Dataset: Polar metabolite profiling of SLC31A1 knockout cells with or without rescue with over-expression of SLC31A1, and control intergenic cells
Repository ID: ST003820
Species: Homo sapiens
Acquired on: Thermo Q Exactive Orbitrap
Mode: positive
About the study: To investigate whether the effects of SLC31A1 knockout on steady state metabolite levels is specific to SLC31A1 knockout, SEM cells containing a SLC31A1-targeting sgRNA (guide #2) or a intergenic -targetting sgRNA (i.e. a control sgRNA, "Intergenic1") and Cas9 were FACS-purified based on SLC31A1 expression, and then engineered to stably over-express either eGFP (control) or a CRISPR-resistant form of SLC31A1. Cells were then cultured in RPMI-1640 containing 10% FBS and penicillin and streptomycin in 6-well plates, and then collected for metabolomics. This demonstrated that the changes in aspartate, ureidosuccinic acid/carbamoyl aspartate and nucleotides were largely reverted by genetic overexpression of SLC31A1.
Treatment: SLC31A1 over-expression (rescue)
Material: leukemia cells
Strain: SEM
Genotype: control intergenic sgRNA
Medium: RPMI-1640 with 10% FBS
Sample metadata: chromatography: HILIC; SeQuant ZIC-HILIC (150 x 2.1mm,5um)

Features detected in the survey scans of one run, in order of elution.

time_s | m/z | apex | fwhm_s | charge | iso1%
690 | 994.108 | 4.1e5 | 32 | - | -
690 | 621.946 | 2.8e5 | 39 | - | -
690 | 453.084 | 2.2e5 | 10 | - | -
690 | 377.083 | 2.2e5 | 11 | - | -
690 | 136.067 | 2.0e5 | 29 | - | -
690 | 78.897 | 1.8e5 | 42 | - | -
690 | 73.076 | 1.8e5 | 21 | - | -
691 | 404.025 | 6.2e5 | 13 | - | -
691 | 181.008 | 4.8e5 | 34 | - | -
691 | 184.108 | 3.2e5 | 70 | - | -
691 | 169.133 | 2.3e5 | 454 | - | -
691 | 831.090 | 1.9e5 | 52 | - | -
693 | 137.059 | 4.0e5 | 53 | - | -
693 | 710.935 | 3.4e5 | 27 | - | -
694 | 993.306 | 5.7e5 | 32 | - | -
694 | 621.820 | 5.0e5 | 32 | - | -
694 | 712.077 | 4.6e5 | 37 | - | -
694 | 711.077 | 2.7e5 | 16 | - | -
694 | 832.255 | 2.2e5 | 11 | - | -
694 | 262.139 | 2.1e5 | 10 | - | -
696 | 160.076 | 1.9e6 | 45 | 1 | 12
696 | 229.045 | 6.4e5 | 13 | - | -
696 | 711.935 | 2.6e5 | 13 | - | -
698 | 238.056 | 6.7e5 | 13 | - | -
698 | 290.146 | 6.4e5 | 13 | - | -
698 | 313.064 | 1.8e5 | 11 | - | -
699 | 170.092 | 1.1e6 | 47 | - | -
701 | 260.040 | 5.8e5 | 26 | - | -
701 | 127.061 | 2.9e5 | 92 | - | -
702 | 712.220 | 4.3e5 | 27 | - | -
704 | 830.923 | 3.2e5 | 31 | - | -
706 | 146.165 | 2.4e6 | 27 | 1 | 7
706 | 191.139 | 6.1e5 | 24 | - | -
706 | 205.155 | 5.4e5 | 15 | - | -
706 | 129.139 | 3.6e5 | 26 | - | -
706 | 467.997 | 2.1e5 | 13 | - | -
706 | 261.121 | 1.9e5 | 35 | - | -
707 | 89.107 | 4.6e5 | 32 | - | -
707 | 343.085 | 2.4e5 | 13 | - | -
710 | 344.109 | 1.2e6 | 14 | 1 | 17
